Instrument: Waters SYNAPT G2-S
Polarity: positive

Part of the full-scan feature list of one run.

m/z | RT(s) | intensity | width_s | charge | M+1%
130.050 | 45 | 9.6e3 | 4 | - | -
330.060 | 46 | 1.8e5 | 3 | 1 | 10
182.082 | 46 | 2.4e4 | 4 | - | -
169.061 | 46 | 2.4e4 | 4 | - | -
215.016 | 46 | 2.3e4 | 4 | - | -
345.093 | 46 | 1.6e4 | 4 | - | -
153.041 | 46 | 1.3e4 | 3 | - | -
136.062 | 46 | 1.2e4 | 3 | - | -
241.130 | 46 | 1.1e4 | 4 | - | -
224.091 | 46 | 8.7e3 | 7 | - | -
290.123 | 46 | 8.4e3 | 7 | - | -
113.024 | 46 | 7.9e3 | 5 | - | -
340.063 | 47 | 2.2e4 | 4 | 1 | 11
211.119 | 47 | 1.6e4 | 6 | - | -
342.118 | 47 | 1.2e4 | 4 | - | -
311.038 | 47 | 1.1e4 | 4 | - | -
327.011 | 47 | 8.0e3 | 4 | - | -
159.077 | 47 | 7.8e3 | 4 | - | -
255.134 | 48 | 1.2e5 | 5 | - | -
202.119 | 48 | 1.2e5 | 6 | 1 | 8
160.134 | 48 | 5.6e4 | 6 | - | -
294.101 | 48 | 3.2e4 | 5 | 1 | 14
126.092 | 48 | 3.2e4 | 7 | - | -
276.090 | 48 | 1.8e4 | 5 | - | -
126.055 | 48 | 1.7e4 | 5 | - | -
144.102 | 48 | 1.5e4 | 5 | - | -
261.144 | 48 | 1.2e4 | 4 | - | -
274.103 | 48 | 9.5e3 | 5 | - | -
312.111 | 48 | 8.5e3 | 5 | - | -
210.113 | 48 | 7.6e3 | 5 | - | -
332.134 | 49 | 9.9e4 | 4 | 1 | 13
152.057 | 49 | 6.7e4 | 4 | - | -
158.093 | 49 | 4.8e4 | 5 | - | -
346.055 | 49 | 3.0e4 | 4 | - | -
142.050 | 49 | 1.7e4 | 4 | - | -
158.129 | 49 | 7.7e3 | 6 | - | -
456.153 | 51 | 3.8e4 | 4 | 1 | 19
474.164 | 51 | 3.1e4 | 4 | 1 | 17
301.151 | 51 | 2.7e4 | 4 | - | -
166.073 | 51 | 1.8e4 | 6 | - | -
184.108 | 51 | 1.3e4 | 5 | - | -
259.129 | 51 | 1.1e4 | 5 | - | -
213.123 | 51 | 1.1e4 | 6 | 1 | 18
230.114 | 51 | 1.0e4 | 8 | - | -
261.094 | 51 | 8.6e3 | 4 | 1 | 21
256.082 | 51 | 8.4e3 | 5 | - | -
170.081 | 52 | 2.9e4 | 7 | - | -
241.155 | 52 | 2.1e4 | 13 | 1 | 15
314.124 | 52 | 1.1e4 | 7 | - | -
326.124 | 52 | 8.0e3 | 4 | 1 | 23
238.094 | 53 | 3.4e4 | 4 | 1 | 9
136.076 | 53 | 3.3e4 | 4 | - | -
160.108 | 53 | 3.1e4 | 4 | 1 | 7
182.081 | 53 | 2.4e4 | 4 | 1 | 11
344.134 | 53 | 2.3e4 | 4 | - | -
165.055 | 53 | 2.2e4 | 7 | 1 | 9
123.044 | 53 | 1.8e4 | 4 | - | -
168.102 | 53 | 1.8e4 | 6 | - | -
384.151 | 53 | 1.7e4 | 4 | 1 | 18
147.044 | 53 | 1.2e4 | 7 | - | -
289.139 | 54 | 1.5e4 | 4 | - | -
200.103 | 54 | 1.4e4 | 4 | - | -
262.038 | 54 | 1.0e4 | 3 | - | -
215.103 | 54 | 9.0e3 | 4 | - | -
216.032 | 54 | 8.6e3 | 3 | - | -
271.140 | 55 | 1.3e6 | 3 | 1 | 10
204.134 | 55 | 4.7e4 | 4 | - | -
229.129 | 55 | 3.0e4 | 3 | - | -
235.119 | 55 | 2.7e4 | 4 | - | -
253.130 | 55 | 2.1e4 | 3 | - | -
166.098 | 55 | 1.8e4 | 3 | - | -
181.061 | 56 | 1.9e5 | 3 | - | -
135.056 | 56 | 4.5e4 | 4 | - | -
297.058 | 56 | 8.6e3 | 4 | - | -
289.150 | 57 | 2.6e4 | 3 | - | -
348.070 | 57 | 7.4e3 | 5 | - | -
248.149 | 58 | 1.3e5 | 3 | 1 | 11
245.161 | 58 | 9.1e3 | 3 | - | -
291.105 | 58 | 8.3e3 | 3 | - | -
112.051 | 59 | 1.0e4 | 4 | - | -
229.118 | 59 | 7.8e3 | 7 | - | -
283.139 | 59 | 7.7e3 | 3 | - | -
174.124 | 60 | 3.1e5 | 4 | 1 | 7
365.174 | 60 | 1.9e4 | 3 | - | -
285.102 | 60 | 1.0e4 | 4 | - | -
267.134 | 61 | 3.3e6 | 4 | 1 | 13
172.097 | 61 | 1.0e4 | 4 | - | -
130.087 | 61 | 9.2e3 | 4 | - | -
268.104 | 62 | 2.5e5 | 3 | 1 | 9
136.062 | 62 | 1.8e5 | 3 | 1 | 5
326.087 | 63 | 3.7e4 | 4 | - | -
245.161 | 64 | 1.3e4 | 3 | - | -
136.040 | 65 | 2.2e5 | 4 | - | -
154.050 | 65 | 6.9e4 | 4 | - | -
152.057 | 65 | 6.8e4 | 5 | - | -
137.045 | 65 | 4.7e4 | 4 | - | -
330.060 | 65 | 4.6e4 | 5 | - | -
297.144 | 65 | 1.6e4 | 5 | 1 | 17
185.092 | 67 | 1.8e4 | 4 | 1 | 9
303.112 | 67 | 7.6e3 | 4 | - | -
153.066 | 68 | 3.6e5 | 4 | 1 | 6
343.064 | 68 | 1.9e4 | 3 | 1 | 13
195.077 | 68 | 8.0e3 | 6 | - | -
174.124 | 69 | 7.1e4 | 4 | 1 | 7
145.050 | 69 | 1.3e4 | 4 | - | -
359.038 | 69 | 1.1e4 | 3 | - | -
276.144 | 70 | 4.5e4 | 12 | 1 | 12
112.076 | 70 | 2.7e4 | 4 | - | -
239.100 | 70 | 1.9e4 | 4 | 1 | 11
217.119 | 70 | 1.5e4 | 4 | - | -
157.098 | 70 | 1.1e4 | 4 | - | -
199.108 | 70 | 9.7e3 | 5 | - | -
175.108 | 70 | 9.2e3 | 7 | - | -
166.050 | 71 | 2.3e4 | 4 | - | -
184.061 | 71 | 1.6e4 | 4 | - | -
258.134 | 71 | 8.3e3 | 7 | 1 | 14
142.087 | 72 | 2.1e4 | 4 | - | -
160.097 | 72 | 1.2e4 | 5 | - | -
265.085 | 72 | 8.9e3 | 4 | - | -
198.076 | 72 | 8.6e3 | 4 | - | -
226.155 | 73 | 2.5e4 | 3 | - | -
152.035 | 73 | 1.7e4 | 5 | - | -
209.128 | 73 | 1.1e4 | 3 | - | -
257.113 | 74 | 1.6e4 | 4 | 1 | 12
132.012 | 74 | 1.2e4 | 4 | - | -
192.033 | 74 | 9.1e3 | 4 | - | -
155.082 | 75 | 2.6e4 | 5 | - | -
140.082 | 75 | 2.3e4 | 4 | - | -
218.139 | 75 | 1.8e4 | 3 | - | -
215.103 | 75 | 1.0e4 | 4 | - | -
128.071 | 75 | 9.7e3 | 4 | - | -
173.092 | 75 | 7.6e3 | 4 | 1 | 12
127.087 | 75 | 7.5e3 | 6 | - | -
283.129 | 75 | 7.2e3 | 4 | - | -
139.051 | 76 | 2.7e4 | 5 | - | -
275.110 | 76 | 2.6e4 | 3 | - | -
256.082 | 76 | 1.6e4 | 3 | - | -
203.081 | 76 | 1.2e4 | 3 | 1 | 19
221.092 | 76 | 7.5e3 | 3 | - | -
260.149 | 76 | 7.2e3 | 3 | - | -
229.155 | 77 | 1.2e5 | 4 | 1 | 10
438.197 | 77 | 3.1e4 | 4 | 1 | 17
303.112 | 77 | 2.1e4 | 5 | - | -
177.103 | 77 | 1.5e4 | 3 | - | -
456.207 | 77 | 1.5e4 | 5 | 1 | 20
184.097 | 77 | 1.3e4 | 4 | - | -
144.066 | 77 | 8.6e3 | 7 | - | -
140.071 | 78 | 7.7e3 | 3 | - | -
153.041 | 79 | 3.9e4 | 5 | - | -
215.049 | 80 | 2.7e4 | 4 | - | -
338.087 | 80 | 2.1e4 | 3 | 1 | 17
290.134 | 80 | 1.7e4 | 3 | - | -
313.139 | 80 | 1.6e4 | 4 | 1 | 17
295.129 | 80 | 1.3e4 | 4 | - | -
198.076 | 80 | 9.6e3 | 5 | - | -
226.118 | 80 | 9.2e3 | 5 | - | -
166.073 | 81 | 9.6e4 | 4 | - | -
262.165 | 81 | 7.9e4 | 5 | - | -
410.167 | 81 | 2.1e4 | 4 | - | -
174.149 | 81 | 8.0e3 | 5 | - | -
283.139 | 83 | 4.9e4 | 5 | 1 | 13
152.057 | 83 | 2.2e4 | 4 | - | -
150.092 | 83 | 2.2e4 | 6 | - | -
112.076 | 83 | 1.8e4 | 4 | - | -
239.101 | 83 | 1.1e4 | 5 | - | -
210.076 | 83 | 1.1e4 | 4 | - | -
265.130 | 83 | 9.9e3 | 5 | - | -
298.114 | 83 | 8.3e3 | 7 | - | -
285.156 | 84 | 2.0e5 | 4 | 1 | 12
350.124 | 84 | 7.7e4 | 7 | - | -
281.150 | 84 | 2.5e4 | 8 | - | -
297.108 | 84 | 1.2e4 | 5 | - | -
136.062 | 84 | 9.8e3 | 5 | - | -
511.251 | 84 | 9.1e3 | 7 | - | -
254.103 | 85 | 7.2e4 | 4 | 1 | 12
245.150 | 85 | 4.3e4 | 6 | 1 | 13
473.178 | 85 | 2.8e4 | 4 | 1 | 23
199.108 | 85 | 2.8e4 | 4 | - | -
247.129 | 85 | 2.4e4 | 4 | - | -
132.066 | 85 | 2.0e4 | 6 | - | -
568.273 | 85 | 1.5e4 | 3 | - | -
302.171 | 85 | 1.2e4 | 4 | - | -
236.067 | 85 | 1.0e4 | 6 | - | -
118.087 | 85 | 8.1e3 | 6 | - | -
255.145 | 85 | 7.4e3 | 4 | - | -
196.097 | 85 | 7.3e3 | 4 | - | -
127.039 | 86 | 3.3e5 | 4 | 1 | 5
382.077 | 86 | 2.1e5 | 3 | - | -
303.071 | 86 | 1.1e5 | 5 | - | -
206.045 | 86 | 6.7e4 | 3 | - | -
325.053 | 86 | 5.5e4 | 4 | - | -
367.150 | 86 | 4.4e4 | 4 | - | -
181.097 | 86 | 1.5e4 | 5 | 1 | 10
178.050 | 86 | 9.8e3 | 3 | - | -
194.067 | 86 | 9.3e3 | 9 | - | -
163.087 | 86 | 8.4e3 | 4 | - | -
212.092 | 86 | 7.6e3 | 4 | - | -
150.058 | 86 | 7.2e3 | 3 | - | -
311.124 | 87 | 1.1e5 | 3 | 1 | 13
126.092 | 87 | 4.9e4 | 4 | - | -
182.081 | 87 | 4.1e4 | 4 | - | -
172.097 | 87 | 1.9e4 | 4 | 1 | 11
440.214 | 87 | 1.7e4 | 4 | - | -
285.145 | 87 | 1.7e4 | 3 | - | -
213.124 | 87 | 1.4e4 | 4 | - | -
253.117 | 87 | 1.1e4 | 4 | - | -
169.097 | 87 | 1.0e4 | 6 | - | -
189.124 | 87 | 9.0e3 | 4 | - | -
171.065 | 87 | 7.2e3 | 4 | - | -
120.081 | 88 | 1.3e5 | 4 | - | -
310.129 | 88 | 5.7e4 | 5 | - | -
166.087 | 88 | 3.0e4 | 4 | 1 | 10
343.161 | 88 | 1.7e4 | 3 | - | -
244.118 | 88 | 1.2e4 | 4 | - | -
292.118 | 88 | 9.6e3 | 4 | - | -
156.102 | 88 | 9.3e3 | 4 | - | -
261.145 | 88 | 9.0e3 | 4 | - | -
328.139 | 88 | 7.9e3 | 3 | - | -
297.145 | 89 | 4.1e6 | 3 | 1 | 14
192.102 | 89 | 3.7e4 | 4 | - | -
253.155 | 89 | 2.1e4 | 3 | - | -
255.134 | 89 | 2.1e4 | 5 | 1 | 14
180.088 | 89 | 2.0e4 | 4 | - | -
261.123 | 89 | 1.6e4 | 3 | - | -
210.113 | 89 | 1.4e4 | 4 | - | -
209.092 | 89 | 8.0e3 | 4 | - | -
202.108 | 90 | 8.0e4 | 3 | - | -
184.097 | 90 | 4.8e4 | 4 | - | -
287.160 | 90 | 3.5e4 | 5 | - | -
242.100 | 90 | 2.5e4 | 3 | - | -
189.087 | 90 | 2.0e4 | 4 | - | -
243.134 | 90 | 1.7e4 | 4 | - | -
116.071 | 90 | 1.4e4 | 4 | - | -
196.097 | 90 | 8.6e3 | 4 | - | -
375.224 | 90 | 8.5e3 | 4 | - | -
309.144 | 90 | 7.7e3 | 5 | - | -
225.123 | 90 | 7.2e3 | 6 | - | -
279.134 | 91 | 6.6e4 | 5 | 1 | 15
283.129 | 91 | 9.1e3 | 6 | - | -
268.118 | 91 | 7.8e3 | 3 | - | -
198.113 | 92 | 1.4e4 | 5 | - | -
227.139 | 92 | 1.2e4 | 4 | - | -
325.140 | 93 | 9.7e4 | 4 | - | -
226.108 | 93 | 8.5e4 | 4 | 1 | 12
132.066 | 93 | 1.6e4 | 4 | - | -
129.055 | 93 | 1.4e4 | 5 | - | -
330.082 | 93 | 1.3e4 | 3 | - | -
154.050 | 93 | 9.5e3 | 7 | - | -
206.045 | 94 | 6.9e5 | 3 | - | -
311.160 | 94 | 3.0e5 | 4 | - | -
178.050 | 94 | 1.3e5 | 3 | - | -
188.034 | 94 | 1.0e5 | 3 | - | -
160.040 | 94 | 7.6e4 | 3 | - | -
132.045 | 94 | 1.1e4 | 3 | - | -
247.129 | 95 | 4.0e4 | 6 | - | -
136.062 | 95 | 3.6e4 | 3 | - | -
201.124 | 95 | 1.8e4 | 6 | 1 | 15
232.155 | 95 | 1.4e4 | 6 | - | -
299.160 | 95 | 8.1e3 | 3 | - | -
245.150 | 95 | 7.3e3 | 4 | - | -
204.069 | 96 | 2.6e4 | 4 | - | -
269.150 | 96 | 8.7e3 | 8 | - | -
229.155 | 97 | 3.3e4 | 5 | 1 | 14
198.124 | 97 | 1.9e4 | 7 | - | -
116.071 | 97 | 1.5e4 | 5 | - | -
190.086 | 97 | 1.5e4 | 6 | - | -
132.102 | 97 | 9.6e3 | 7 | - | -
206.118 | 97 | 8.2e3 | 6 | - | -
236.092 | 97 | 7.3e3 | 9 | - | -
461.107 | 99 | 8.3e3 | 4 | - | -
190.050 | 100 | 2.2e5 | 5 | - | -
144.045 | 100 | 4.7e4 | 6 | - | -
253.155 | 100 | 1.1e4 | 7 | - | -
281.113 | 101 | 3.3e4 | 4 | - | -
209.129 | 101 | 3.2e4 | 6 | - | -
235.108 | 101 | 1.3e4 | 4 | - | -
447.092 | 103 | 1.9e4 | 4 | - | -
210.113 | 103 | 1.5e4 | 4 | - | -
271.060 | 103 | 1.1e4 | 5 | - | -
338.087 | 104 | 6.6e5 | 4 | - | -
162.055 | 104 | 2.0e5 | 4 | 1 | 8
166.086 | 104 | 4.8e4 | 4 | - | -
120.081 | 104 | 1.7e4 | 4 | - | -
316.175 | 104 | 1.1e4 | 4 | - | -
273.076 | 105 | 1.9e4 | 4 | 1 | 15
147.044 | 107 | 2.6e4 | 3 | - | -
179.071 | 107 | 1.4e4 | 3 | - | -
283.165 | 107 | 8.8e3 | 5 | - | -
153.055 | 107 | 7.8e3 | 3 | - | -
239.139 | 108 | 6.9e4 | 3 | - | -
134.097 | 108 | 3.8e4 | 3 | - | -
208.097 | 108 | 1.8e4 | 4 | - | -
197.129 | 108 | 1.8e4 | 4 | - | -
236.092 | 108 | 1.2e4 | 4 | - | -
251.139 | 108 | 7.6e3 | 3 | - | -
377.146 | 109 | 1.3e5 | 3 | - | -
144.082 | 109 | 3.5e4 | 5 | - | -
168.113 | 109 | 1.9e4 | 4 | - | -
217.097 | 109 | 1.9e4 | 4 | - | -
411.162 | 109 | 1.7e4 | 4 | 1 | 20
209.117 | 109 | 1.7e4 | 6 | 1 | 11
191.107 | 109 | 1.2e4 | 4 | - | -
234.149 | 110 | 7.7e4 | 3 | - | -
310.165 | 110 | 2.7e4 | 4 | 1 | 17
263.103 | 110 | 1.8e4 | 5 | - | -
245.093 | 110 | 1.1e4 | 5 | - | -
175.087 | 110 | 9.0e3 | 3 | - | -
221.092 | 110 | 8.5e3 | 3 | - | -
271.060 | 110 | 8.5e3 | 4 | - | -
166.123 | 111 | 9.4e3 | 5 | - | -
366.155 | 112 | 7.0e5 | 4 | 1 | 16
190.123 | 112 | 7.1e4 | 4 | - | -
164.071 | 112 | 2.1e4 | 7 | - | -
181.134 | 112 | 1.4e4 | 3 | - | -
209.129 | 112 | 1.0e4 | 7 | - | -
174.092 | 112 | 1.0e4 | 4 | - | -
259.100 | 112 | 8.9e3 | 4 | - | -
118.066 | 113 | 6.1e4 | 5 | - | -
263.139 | 113 | 3.6e4 | 12 | 1 | 14
289.139 | 113 | 1.7e4 | 5 | - | -
116.071 | 113 | 1.2e4 | 14 | - | -
269.150 | 113 | 7.4e3 | 4 | - | -
158.097 | 113 | 7.3e3 | 6 | - | -
255.065 | 115 | 3.1e5 | 4 | - | -
226.144 | 115 | 4.5e4 | 5 | - | -
109.102 | 115 | 7.4e3 | 5 | - | -
279.134 | 116 | 1.2e5 | 5 | - | -
237.124 | 116 | 6.4e4 | 5 | - | -
319.127 | 116 | 3.7e4 | 5 | - | -
251.139 | 116 | 3.5e4 | 5 | - | -
192.102 | 116 | 2.2e4 | 5 | - | -
134.097 | 116 | 1.7e4 | 8 | - | -
261.123 | 116 | 1.1e4 | 5 | - | -
285.076 | 117 | 1.1e5 | 3 | 1 | 15
519.115 | 118 | 1.8e4 | 3 | 1 | 22
189.033 | 118 | 1.5e4 | 7 | - | -
576.171 | 118 | 1.2e4 | 6 | - | -
287.055 | 118 | 8.5e3 | 4 | - | -
197.117 | 119 | 1.6e4 | 4 | - | -
285.124 | 119 | 1.2e4 | 6 | 1 | 16
302.150 | 119 | 1.1e4 | 6 | - | -
493.281 | 120 | 4.4e4 | 4 | 1 | 29
367.154 | 120 | 8.8e3 | 6 | - | -
303.154 | 120 | 7.4e3 | 4 | - | -
226.144 | 121 | 6.9e4 | 3 | 1 | 12
428.189 | 121 | 3.4e4 | 3 | 1 | 18
234.149 | 121 | 3.2e4 | 4 | 1 | 15
180.139 | 121 | 1.2e4 | 5 | - | -
109.102 | 121 | 9.4e3 | 4 | - | -
519.113 | 122 | 1.5e4 | 4 | - | -
289.071 | 122 | 7.8e3 | 3 | - | -
172.097 | 123 | 5.6e4 | 5 | - | -
297.144 | 123 | 1.8e4 | 5 | 1 | 15
251.139 | 123 | 1.4e4 | 4 | - | -
257.081 | 125 | 2.6e5 | 4 | 1 | 13
433.113 | 125 | 1.2e5 | 4 | 1 | 20
146.060 | 125 | 4.7e4 | 4 | - | -
215.118 | 126 | 9.1e3 | 5 | - | -
209.117 | 126 | 8.0e3 | 4 | - | -
180.102 | 127 | 5.1e4 | 4 | - | -
208.097 | 127 | 2.3e4 | 4 | - | -
331.137 | 127 | 8.9e3 | 3 | - | -
150.092 | 127 | 7.3e3 | 5 | - | -
182.129 | 129 | 2.2e4 | 4 | - | -
431.097 | 132 | 6.1e4 | 5 | - | -
255.065 | 132 | 3.8e4 | 5 | - | -
316.212 | 132 | 1.1e4 | 3 | - | -
239.139 | 132 | 9.5e3 | 3 | - | -
297.145 | 133 | 3.0e4 | 3 | 1 | 14
216.123 | 133 | 2.8e4 | 4 | 1 | 9
238.105 | 133 | 1.6e4 | 4 | - | -
319.126 | 133 | 1.5e4 | 3 | - | -
198.113 | 133 | 7.9e3 | 5 | 1 | 13
192.102 | 133 | 7.7e3 | 5 | - | -
206.080 | 136 | 1.0e4 | 4 | - | -
109.065 | 136 | 8.3e3 | 4 | - | -
267.080 | 137 | 1.2e4 | 3 | - | -
121.029 | 137 | 7.7e3 | 3 | - | -
351.138 | 137 | 7.6e3 | 4 | - | -
130.066 | 138 | 2.0e5 | 3 | - | -
233.092 | 138 | 4.8e4 | 3 | - | -
182.129 | 139 | 7.4e4 | 6 | 1 | 10
257.081 | 141 | 6.8e5 | 4 | 1 | 13
433.113 | 141 | 6.4e4 | 4 | 1 | 22
455.095 | 141 | 3.8e4 | 4 | 1 | 20
163.039 | 141 | 2.2e4 | 4 | - | -
123.045 | 141 | 1.9e4 | 4 | - | -
450.139 | 141 | 1.7e4 | 4 | - | -
471.068 | 141 | 1.3e4 | 4 | - | -
493.145 | 141 | 9.0e3 | 4 | - | -
376.150 | 141 | 8.0e3 | 4 | - | -
226.144 | 145 | 3.7e4 | 5 | 1 | 13
208.095 | 145 | 3.0e4 | 3 | - | -
186.113 | 145 | 1.5e4 | 5 | - | -
248.126 | 145 | 1.1e4 | 6 | - | -
266.137 | 145 | 9.4e3 | 5 | - | -
180.139 | 145 | 7.9e3 | 5 | - | -
190.123 | 146 | 1.0e4 | 9 | 1 | 14
270.080 | 146 | 1.0e4 | 9 | 1 | 16
447.092 | 147 | 3.8e5 | 5 | 1 | 18
